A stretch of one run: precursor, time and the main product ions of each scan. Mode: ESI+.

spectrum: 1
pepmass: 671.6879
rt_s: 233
masses: [70.0651, 212.1394, 226.1198, 263.1394, 264.1424, 323.1714, 573.7918, 574.2943, 664.8635, 665.3646]
heights: [16, 17, 10, 100, 18, 19, 19, 13, 15, 13]

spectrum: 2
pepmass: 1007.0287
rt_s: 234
masses: [226.1194, 263.1390, 268.1417, 323.1724, 578.3176, 585.3029, 586.3076, 875.4585, 875.9587, 1007.0276]
heights: [1, 4, 1, 3, 1, 8, 3, 1, 1, 100]

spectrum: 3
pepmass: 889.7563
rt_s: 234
masses: [136.0755, 147.0760, 226.1188, 227.1034, 233.1281, 244.1295, 245.1309, 355.1622, 389.1827, 614.2925]
heights: [15, 19, 19, 11, 11, 100, 12, 16, 28, 11]

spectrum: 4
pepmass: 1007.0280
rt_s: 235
masses: [136.0771, 226.1172, 263.1386, 323.1713, 585.2998, 586.3063, 875.9661, 932.9896, 933.4838, 1007.0275]
heights: [2, 2, 7, 3, 10, 3, 2, 2, 2, 100]

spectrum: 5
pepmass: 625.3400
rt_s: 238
masses: [116.0708, 120.0806, 338.2010, 386.7275, 438.2334, 477.9899, 540.0064, 558.0143, 622.0273, 623.0285]
heights: [5, 6, 5, 6, 4, 5, 11, 5, 100, 22]

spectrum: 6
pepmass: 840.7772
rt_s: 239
masses: [116.0702, 338.2001, 338.7002, 368.2040, 386.7267, 387.2285, 435.2527, 435.7552, 438.2337, 519.2986]
heights: [23, 84, 27, 21, 100, 39, 53, 19, 40, 29]

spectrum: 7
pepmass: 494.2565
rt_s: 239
masses: [86.0959, 110.0700, 120.0815, 136.0771, 155.0822, 166.0604, 207.0567, 208.0703, 225.0983, 235.1188]
heights: [66, 73, 31, 67, 59, 31, 32, 31, 100, 34]

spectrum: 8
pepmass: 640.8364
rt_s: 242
masses: [70.0652, 136.0753, 212.1392, 226.1185, 263.1394, 264.1421, 323.1709, 505.3139, 533.3079, 585.3021]
heights: [14, 9, 10, 10, 100, 19, 24, 11, 18, 14]

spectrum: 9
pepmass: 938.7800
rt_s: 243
masses: [136.0751, 147.0763, 226.1191, 233.1293, 244.1296, 261.1222, 355.1621, 389.1837, 390.1856, 857.4173]
heights: [11, 16, 12, 12, 100, 11, 18, 30, 10, 13]

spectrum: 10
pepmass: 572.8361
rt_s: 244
masses: [89.0604, 110.0713, 120.0805, 133.0864, 136.0747, 177.1136, 249.1545, 481.2489, 569.3187, 570.3187]
heights: [41, 53, 32, 100, 59, 32, 25, 27, 42, 29]

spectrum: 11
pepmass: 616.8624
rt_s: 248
masses: [133.0853, 136.0763, 331.9532, 393.9706, 413.9790, 455.9907, 475.9927, 477.9893, 540.0056, 558.0206]
heights: [37, 15, 15, 19, 13, 14, 15, 27, 100, 21]

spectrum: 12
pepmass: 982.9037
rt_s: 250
masses: [136.0759, 231.0623, 248.0883, 249.1246, 279.1000, 376.1879, 411.1514, 473.2391, 667.3449, 862.4503]
heights: [100, 28, 87, 29, 48, 37, 66, 38, 27, 28]

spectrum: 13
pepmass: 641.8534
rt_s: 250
masses: [89.0579, 133.0859, 136.0742, 279.1323, 481.2583, 525.2838, 638.3420, 639.3578, 640.3518, 641.8528]
heights: [10, 30, 18, 11, 18, 11, 10, 30, 13, 100]

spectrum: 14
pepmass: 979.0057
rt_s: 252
masses: [136.0755, 248.0874, 376.1860, 411.1509, 473.2384, 570.2919, 596.8096, 667.3447, 861.4496, 862.4498]
heights: [40, 42, 51, 29, 100, 58, 27, 52, 68, 37]

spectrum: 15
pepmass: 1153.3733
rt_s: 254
masses: [279.1378, 280.1414, 544.2814, 662.3721, 818.1058, 835.4446, 983.0411, 1079.5891, 1080.0922, 1080.5924]
heights: [100, 15, 10, 8, 7, 8, 9, 11, 14, 8]

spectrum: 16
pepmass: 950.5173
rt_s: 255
masses: [116.0724, 430.2497, 438.2397, 458.2471, 535.2946, 557.3141, 614.3375, 632.3480, 729.4022, 940.5249]
heights: [41, 55, 83, 58, 86, 41, 43, 53, 100, 37]

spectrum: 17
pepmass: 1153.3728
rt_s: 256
masses: [279.1377, 280.1412, 544.2834, 662.3722, 835.4457, 934.5090, 983.0358, 1079.5906, 1080.0885, 1080.5925]
heights: [100, 17, 9, 7, 11, 7, 8, 10, 15, 9]

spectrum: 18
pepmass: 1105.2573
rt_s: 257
masses: [279.1381, 376.1913, 473.2451, 474.2493, 570.2986, 667.3524, 668.3544, 818.1048, 861.4606, 862.4631]
heights: [24, 100, 98, 27, 65, 61, 24, 23, 65, 34]

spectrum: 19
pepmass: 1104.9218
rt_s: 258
masses: [279.1377, 376.1912, 473.2449, 474.2475, 570.2982, 571.3009, 667.3525, 668.3546, 861.4592, 862.4626]
heights: [25, 94, 100, 26, 61, 20, 53, 21, 57, 30]

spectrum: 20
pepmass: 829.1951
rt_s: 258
masses: [195.1158, 279.1381, 302.1540, 323.1755, 376.1915, 473.2451, 570.2984, 667.3527, 714.3877, 714.8900]
heights: [35, 47, 33, 34, 100, 83, 45, 67, 62, 46]

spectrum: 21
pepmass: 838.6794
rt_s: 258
masses: [70.0653, 212.1428, 268.1428, 279.1368, 323.1745, 434.2372, 573.7986, 714.3883, 714.8933, 838.6806]
heights: [11, 10, 10, 18, 10, 10, 17, 21, 23, 100]

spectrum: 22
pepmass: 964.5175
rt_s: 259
masses: [195.1153, 279.1397, 323.1750, 376.1910, 473.2433, 474.2506, 570.2993, 667.3506, 861.4609, 862.4591]
heights: [39, 35, 32, 100, 81, 38, 48, 59, 48, 23]

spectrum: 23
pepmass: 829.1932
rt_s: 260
masses: [155.0838, 279.1388, 302.1537, 323.1749, 376.1905, 473.2447, 570.2988, 667.3511, 714.3881, 714.8912]
heights: [38, 57, 51, 39, 94, 100, 49, 67, 78, 62]

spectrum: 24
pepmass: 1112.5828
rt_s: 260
masses: [376.1907, 473.2447, 474.2468, 570.3007, 667.3527, 668.3584, 861.4567, 862.4617, 863.4679, 1112.5825]
heights: [51, 68, 14, 52, 73, 27, 100, 48, 13, 91]

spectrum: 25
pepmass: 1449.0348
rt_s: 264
masses: [438.2404, 535.2941, 536.2965, 614.3373, 632.3478, 633.3508, 729.4013, 730.4045, 731.4077, 876.4708]
heights: [22, 40, 11, 15, 28, 10, 100, 42, 10, 11]

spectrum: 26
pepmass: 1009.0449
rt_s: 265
masses: [126.0557, 279.1382, 302.1545, 662.3743, 850.4515, 851.4620, 940.5217, 941.0221, 982.5377, 983.0378]
heights: [14, 100, 19, 14, 27, 15, 25, 18, 15, 19]

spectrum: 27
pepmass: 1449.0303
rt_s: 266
masses: [438.2397, 535.2935, 536.2970, 614.3358, 632.3472, 633.3510, 729.4003, 730.4035, 731.4061, 876.4694]
heights: [24, 41, 13, 15, 28, 10, 100, 40, 10, 11]

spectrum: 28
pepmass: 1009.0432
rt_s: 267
masses: [70.0656, 195.1158, 279.1367, 302.1537, 850.4492, 940.5250, 941.0242, 941.5323, 982.5311, 983.0336]
heights: [15, 16, 100, 14, 21, 16, 15, 15, 14, 13]

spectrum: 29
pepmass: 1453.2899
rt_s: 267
masses: [438.2395, 535.2939, 536.2960, 614.3358, 632.3469, 633.3511, 729.4000, 730.4036, 731.4063, 876.4706]
heights: [27, 45, 18, 16, 30, 13, 100, 54, 15, 10]

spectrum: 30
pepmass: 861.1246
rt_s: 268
masses: [195.1156, 279.1375, 302.1521, 376.1912, 473.2454, 570.2971, 667.3524, 668.3619, 696.3790, 697.3835]
heights: [29, 50, 51, 94, 100, 56, 86, 45, 96, 40]

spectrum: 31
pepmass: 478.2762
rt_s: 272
masses: [89.0594, 103.0764, 129.1051, 133.0864, 136.0791, 177.1142, 276.1449, 478.2774]
heights: [18, 9, 5, 14, 5, 7, 7, 100]

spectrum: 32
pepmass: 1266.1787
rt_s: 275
masses: [195.1139, 438.2383, 535.2914, 614.3353, 632.3443, 696.3754, 697.3802, 729.3976, 730.4016, 1018.5442]
heights: [16, 44, 54, 23, 32, 37, 17, 100, 38, 18]

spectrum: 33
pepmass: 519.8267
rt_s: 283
masses: [103.0764, 133.0861, 151.0856, 177.1119, 257.1430, 271.0959, 368.9037, 491.2910, 518.2738]
heights: [58, 97, 100, 52, 29, 39, 28, 33, 38]

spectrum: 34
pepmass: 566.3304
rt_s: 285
masses: [89.0606, 101.0602, 103.0755, 133.0881, 147.1008, 177.1126, 195.1156, 563.3192, 564.8295, 566.3293]
heights: [5, 3, 5, 6, 3, 2, 2, 4, 8, 100]

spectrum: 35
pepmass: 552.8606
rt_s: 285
masses: [89.0590, 103.0749, 110.0716, 133.0862, 136.0774, 147.1002, 177.1127, 549.8114, 550.3169, 551.3216]
heights: [11, 15, 5, 7, 13, 13, 8, 4, 6, 100]

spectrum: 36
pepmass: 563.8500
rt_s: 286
masses: [89.0593, 103.0768, 131.0709, 133.0865, 144.0782, 147.1018, 160.0912, 162.1097, 177.1147, 529.3046]
heights: [77, 84, 53, 100, 46, 58, 44, 44, 80, 53]

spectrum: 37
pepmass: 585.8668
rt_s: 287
masses: [87.0429, 89.0585, 103.0754, 133.0858, 147.1047, 177.1091, 353.2309, 375.2110, 558.0167, 583.3322]
heights: [40, 100, 57, 93, 56, 46, 84, 59, 36, 35]

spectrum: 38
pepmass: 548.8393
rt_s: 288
masses: [89.0602, 133.0863, 136.0763, 177.1115, 353.2261, 369.2113, 375.2143, 376.2166, 387.2027, 409.1740]
heights: [43, 59, 40, 36, 22, 16, 100, 25, 31, 22]

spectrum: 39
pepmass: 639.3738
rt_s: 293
masses: [103.0747, 133.0856, 151.0880, 177.1122, 295.1447, 405.2070, 637.3768, 637.8632, 639.3732]
heights: [5, 19, 5, 12, 5, 5, 11, 4, 100]

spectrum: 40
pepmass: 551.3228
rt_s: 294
masses: [89.0606, 103.0745, 133.0853, 136.0766, 147.1020, 151.0857, 173.0993, 175.0975, 549.3207, 551.3238]
heights: [8, 8, 15, 5, 8, 7, 5, 5, 7, 100]

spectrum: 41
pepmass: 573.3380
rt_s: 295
masses: [89.0601, 103.0757, 133.0855, 147.0992, 151.0838, 177.1118, 570.3254, 571.3264, 571.8345, 573.3373]
heights: [8, 9, 13, 6, 7, 5, 7, 7, 15, 100]

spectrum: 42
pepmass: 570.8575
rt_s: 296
masses: [89.0589, 103.0750, 104.0788, 133.0858, 147.1013, 151.0842, 173.0983, 177.1137, 191.1283, 569.3186]
heights: [43, 56, 27, 100, 51, 37, 33, 20, 27, 55]

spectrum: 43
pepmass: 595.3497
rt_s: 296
masses: [103.0755, 133.0860, 147.1025, 148.1045, 173.0989, 177.1111, 452.2497, 592.8375, 593.3001, 595.3472]
heights: [9, 5, 5, 4, 6, 8, 5, 5, 4, 100]

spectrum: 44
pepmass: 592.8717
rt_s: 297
masses: [87.0412, 89.0595, 103.0743, 131.0693, 133.0865, 147.1000, 173.0999, 177.1126, 191.1295, 591.3012]
heights: [61, 84, 92, 67, 85, 81, 45, 100, 40, 60]

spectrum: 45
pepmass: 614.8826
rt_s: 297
masses: [89.0602, 103.0750, 133.0866, 147.1017, 173.0987, 177.1121, 191.1277, 239.1390, 612.3839, 613.3351]
heights: [58, 83, 100, 51, 50, 58, 32, 23, 24, 35]

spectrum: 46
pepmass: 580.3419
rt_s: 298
masses: [89.0582, 101.0585, 103.0757, 129.0999, 133.0862, 151.0860, 177.1130, 577.3365, 578.8225, 580.3394]
heights: [5, 4, 12, 5, 17, 9, 13, 4, 13, 100]

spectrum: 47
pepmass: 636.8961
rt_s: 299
masses: [84.0821, 89.0600, 103.0750, 133.0851, 147.1020, 151.0832, 173.0968, 195.1117, 634.6910, 635.0283]
heights: [48, 52, 52, 100, 28, 33, 34, 33, 52, 37]

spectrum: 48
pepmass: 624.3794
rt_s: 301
masses: [393.9713, 455.9872, 475.9940, 477.9892, 540.0076, 558.0165, 622.0286]
heights: [2, 2, 2, 4, 11, 4, 100]

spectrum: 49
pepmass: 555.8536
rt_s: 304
masses: [89.0600, 103.0758, 124.0808, 133.0856, 147.1020, 177.1170, 421.2483, 519.8085]
heights: [82, 55, 24, 100, 79, 28, 21, 21]

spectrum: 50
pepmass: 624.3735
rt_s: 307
masses: [393.9704, 475.9915, 477.9903, 540.0056, 558.0175, 622.0280, 624.3663]
heights: [3, 2, 4, 10, 3, 100, 2]

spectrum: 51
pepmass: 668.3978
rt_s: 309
masses: [103.0748, 129.0707, 133.0843, 134.0887, 177.1136, 188.0546, 195.1081, 622.0251, 666.8952, 668.3954]
heights: [11, 6, 11, 6, 9, 6, 6, 13, 17, 100]

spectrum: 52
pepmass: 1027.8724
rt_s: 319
masses: [240.2330, 241.2360, 343.2963, 344.2998, 365.2768, 685.5838, 686.5862]
heights: [100, 15, 94, 20, 2, 16, 7]

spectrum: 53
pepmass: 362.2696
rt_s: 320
masses: [126.0527, 183.1740, 240.2329, 241.2370, 262.2144, 307.2732, 308.2761, 314.2013, 326.2097, 355.2658]
heights: [22, 6, 100, 9, 34, 75, 5, 3, 3, 4]

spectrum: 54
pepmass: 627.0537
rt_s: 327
masses: [89.0607, 103.0775, 133.0872, 147.1010, 542.0160, 623.0300, 623.8715, 624.0338, 624.3625, 625.0250]
heights: [14, 11, 22, 8, 11, 13, 29, 100, 22, 17]

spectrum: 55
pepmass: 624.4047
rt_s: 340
masses: [393.9741, 455.9873, 475.9939, 477.9890, 540.0063, 558.0182, 622.0285]
heights: [3, 3, 3, 5, 13, 4, 100]

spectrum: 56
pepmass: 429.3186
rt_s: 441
masses: [80.9482, 311.2952, 312.3006, 324.3261, 325.3318, 427.2122, 429.3192]
heights: [5, 14, 7, 4, 4, 6, 100]

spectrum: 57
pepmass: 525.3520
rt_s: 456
masses: [135.0036, 283.2669, 447.2859, 505.3297, 525.3523]
heights: [3, 8, 4, 4, 100]

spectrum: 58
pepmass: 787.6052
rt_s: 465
masses: [184.0743, 185.0765, 603.5370, 604.5375, 605.5501, 606.5537, 784.5828]
heights: [100, 5, 14, 4, 18, 5, 2]

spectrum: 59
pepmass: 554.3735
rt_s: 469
masses: [447.2939, 554.3710]
heights: [4, 100]

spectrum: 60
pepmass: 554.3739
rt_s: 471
masses: [551.6324, 554.3714]
heights: [11, 100]

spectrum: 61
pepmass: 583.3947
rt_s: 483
masses: [175.1383, 233.1721, 447.2940, 505.3371, 564.3926, 583.3922]
heights: [3, 3, 3, 3, 4, 100]

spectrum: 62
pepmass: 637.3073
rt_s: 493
masses: [147.1185, 239.0481, 337.0243, 393.0880, 469.1221, 525.1816, 526.1846, 581.2452, 582.2473, 637.3077]
heights: [12, 6, 45, 42, 11, 38, 12, 100, 43, 30]

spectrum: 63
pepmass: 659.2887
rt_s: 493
masses: [639.3036, 659.2893]
heights: [4, 100]

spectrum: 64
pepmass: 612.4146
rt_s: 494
masses: [389.2511, 447.2969, 612.4166]
heights: [3, 3, 100]

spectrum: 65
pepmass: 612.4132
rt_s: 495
masses: [447.2939, 612.4143]
heights: [4, 100]

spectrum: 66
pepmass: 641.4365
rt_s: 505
masses: [283.2704, 447.3069, 522.1815, 638.3929, 641.4359]
heights: [5, 9, 6, 5, 100]

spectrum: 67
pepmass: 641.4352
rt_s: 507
masses: [117.0893, 140.0684, 311.2930, 641.4352]
heights: [2, 3, 3, 100]

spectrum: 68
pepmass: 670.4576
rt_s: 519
masses: [264.2677, 311.2926, 447.2914, 670.4578]
heights: [4, 3, 4, 100]

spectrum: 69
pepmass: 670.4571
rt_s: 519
masses: [175.1307, 311.2965, 389.2506, 505.3310, 670.4586]
heights: [3, 4, 3, 3, 100]

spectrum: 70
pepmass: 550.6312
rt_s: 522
masses: [216.9238, 298.3488, 550.6318]
heights: [4, 4, 100]

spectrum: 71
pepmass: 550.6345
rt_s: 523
masses: [80.9492, 298.3469, 550.6309]
heights: [4, 7, 100]

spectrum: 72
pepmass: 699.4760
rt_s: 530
masses: [95.0858, 135.1196, 184.0739, 279.2684, 339.2913, 340.2958, 364.2642, 505.3329, 563.5394, 699.4796]
heights: [7, 4, 26, 5, 15, 4, 4, 8, 26, 100]

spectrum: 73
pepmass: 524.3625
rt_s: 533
masses: [80.9476, 173.1549, 522.5950, 524.3627]
heights: [3, 3, 7, 100]

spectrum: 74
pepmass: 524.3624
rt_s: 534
masses: [522.6004, 524.3619]
heights: [11, 100]

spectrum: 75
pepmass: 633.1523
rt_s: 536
masses: [223.0662, 267.0020, 285.0115, 299.0635, 300.0664, 301.0627, 355.0708, 356.0699, 357.0699, 633.1527]
heights: [9, 6, 8, 8, 5, 11, 10, 8, 21, 100]

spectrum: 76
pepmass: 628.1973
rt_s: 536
masses: [223.0645, 225.0473, 266.9973, 281.0526, 285.0116, 299.0637, 355.0708, 356.0735, 359.0294, 371.1006]
heights: [80, 26, 19, 19, 49, 51, 100, 49, 19, 29]

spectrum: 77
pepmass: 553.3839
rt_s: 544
masses: [298.3487, 550.5587, 550.6310, 551.6336, 553.3833]
heights: [3, 2, 88, 52, 100]

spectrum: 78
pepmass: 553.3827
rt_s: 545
masses: [298.3479, 550.6305, 551.6335, 553.3832]
heights: [6, 100, 54, 75]

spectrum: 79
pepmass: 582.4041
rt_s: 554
masses: [558.0239, 579.5936, 582.4036]
heights: [1, 1, 100]

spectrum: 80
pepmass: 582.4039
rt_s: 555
masses: [173.1550, 558.0293, 582.4043]
heights: [1, 1, 100]

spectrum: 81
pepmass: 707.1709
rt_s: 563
masses: [184.0739, 223.0645, 285.0100, 299.0638, 343.0151, 355.0716, 356.0725, 357.0708, 361.0259, 707.1710]
heights: [16, 5, 4, 5, 4, 9, 8, 13, 4, 100]

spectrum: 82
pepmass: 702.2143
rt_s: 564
masses: [184.0739, 223.0648, 285.0106, 299.0626, 341.0207, 355.0717, 356.0724, 357.0690, 359.0303, 371.1033]
heights: [21, 39, 25, 39, 26, 100, 42, 20, 35, 27]

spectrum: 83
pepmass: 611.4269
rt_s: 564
masses: [255.2308, 283.2596, 611.4254]
heights: [1, 1, 100]

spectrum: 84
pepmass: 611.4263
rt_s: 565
masses: [115.1122, 173.1588, 181.0819, 184.0733, 214.1557, 255.2305, 283.2645, 415.2007, 609.3022, 611.4252]
heights: [1, 1, 1, 1, 1, 1, 1, 1, 1, 100]

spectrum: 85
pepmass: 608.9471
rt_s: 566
masses: [184.8871, 255.2300, 283.2692, 284.8148]
heights: [100, 84, 100, 70]

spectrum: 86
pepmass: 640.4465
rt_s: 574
masses: [173.1542, 184.8887, 283.2612, 284.8148, 640.4465]
heights: [2, 1, 1, 1, 100]

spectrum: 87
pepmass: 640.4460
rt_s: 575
masses: [115.1117, 184.8893, 283.2641, 284.8162, 311.2947, 640.4462]
heights: [1, 1, 1, 1, 1, 100]

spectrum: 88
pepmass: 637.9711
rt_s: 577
masses: [115.1141, 283.2670, 284.8123, 342.7745, 368.3934, 618.6547]
heights: [100, 74, 76, 97, 68, 72]

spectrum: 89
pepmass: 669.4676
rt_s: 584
masses: [115.1111, 311.2951, 669.4675]
heights: [1, 2, 100]

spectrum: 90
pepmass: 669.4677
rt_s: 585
masses: [80.9471, 138.0558, 173.1536, 184.8945, 284.8152, 311.2924, 342.7760, 429.2872, 667.4090, 669.4672]
heights: [1, 1, 1, 1, 1, 1, 1, 1, 1, 100]

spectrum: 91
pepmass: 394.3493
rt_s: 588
masses: [90.9758, 134.0994, 184.0725, 184.8891, 322.2573, 323.2655, 394.3470]
heights: [4, 9, 3, 6, 6, 8, 100]

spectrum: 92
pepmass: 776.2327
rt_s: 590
masses: [184.0739, 223.0641, 281.0522, 299.0616, 341.0194, 355.0712, 356.0726, 359.0293, 371.1026, 429.0902]
heights: [100, 25, 21, 35, 22, 91, 31, 30, 27, 23]

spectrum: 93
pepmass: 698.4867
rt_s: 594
masses: [120.9655, 184.0775, 339.2869, 355.0714, 601.5125, 696.6524, 698.4880]
heights: [1, 1, 2, 2, 1, 1, 100]

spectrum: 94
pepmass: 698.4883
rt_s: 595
masses: [115.1119, 173.1516, 206.8972, 339.2862, 340.2930, 355.0666, 668.2991, 698.4879]
heights: [1, 1, 1, 1, 1, 1, 1, 100]

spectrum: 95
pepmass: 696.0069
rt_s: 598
masses: [184.0727, 184.8905, 190.9003, 216.9245, 253.1492, 284.8084, 693.4651]
heights: [100, 75, 72, 80, 79, 77, 81]

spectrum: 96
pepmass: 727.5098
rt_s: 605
masses: [95.0872, 184.0750, 294.3164, 307.3006, 339.2909, 340.2983, 367.3221, 392.2942, 589.5560, 727.5082]
heights: [3, 10, 3, 4, 51, 4, 3, 8, 8, 100]

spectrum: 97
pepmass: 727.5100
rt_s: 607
masses: [173.1546, 184.0756, 294.3204, 307.3009, 339.2894, 340.2961, 367.3231, 392.2953, 589.5565, 727.5067]
heights: [1, 5, 2, 3, 28, 4, 3, 7, 3, 100]

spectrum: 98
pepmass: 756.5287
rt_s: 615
masses: [115.1129, 164.0083, 173.1553, 184.0740, 185.0765, 198.8609, 339.2907, 753.5585, 754.5570, 756.5297]
heights: [2, 3, 3, 95, 3, 4, 5, 7, 4, 100]

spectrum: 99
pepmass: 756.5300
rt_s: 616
masses: [146.9818, 164.0091, 173.1547, 184.0743, 185.0765, 196.8670, 339.2889, 710.5124, 753.5625, 756.5273]
heights: [2, 2, 2, 49, 2, 2, 3, 2, 2, 100]

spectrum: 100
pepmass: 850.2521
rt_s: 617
masses: [223.0648, 281.0547, 299.0642, 341.0193, 355.0715, 356.0728, 357.0706, 359.0299, 371.1025, 429.0899]
heights: [20, 18, 33, 16, 100, 30, 23, 22, 29, 21]

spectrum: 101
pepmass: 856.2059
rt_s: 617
masses: [184.0753, 198.8627, 223.0640, 299.0646, 355.0693, 356.0704, 357.0674, 359.0342, 431.0884, 856.2104]
heights: [14, 9, 23, 10, 24, 16, 22, 10, 14, 100]

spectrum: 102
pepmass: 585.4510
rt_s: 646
masses: [80.9473, 107.9668, 123.0405, 226.9516, 529.3936, 583.3582, 585.4502]
heights: [14, 4, 5, 4, 6, 5, 100]

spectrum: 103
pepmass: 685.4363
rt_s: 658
masses: [685.4366]
heights: [100]

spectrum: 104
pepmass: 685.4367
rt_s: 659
masses: [685.4365]
heights: [100]

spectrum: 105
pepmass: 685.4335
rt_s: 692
masses: [209.0782, 216.9231, 267.1223, 683.3808, 683.4189, 683.6478, 685.4394]
heights: [6, 5, 7, 5, 5, 13, 100]

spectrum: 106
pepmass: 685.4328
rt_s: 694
masses: [123.0419, 181.0841, 216.9241, 226.9513, 683.6256, 685.4364]
heights: [5, 5, 6, 8, 11, 100]

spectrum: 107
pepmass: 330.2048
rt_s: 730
masses: [83.0596, 124.0873, 148.0880, 165.1141, 166.0984, 166.1161, 207.1241, 218.8668, 230.1417, 258.8616]
heights: [13, 96, 27, 100, 18, 21, 27, 19, 17, 11]

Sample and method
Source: Homo sapiens
Instrument: maXis
Sample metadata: treatment: after tooth brushing; extract: methanol; material: saliva; time: time point 2
Data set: SEED - Saliva Metabolomics
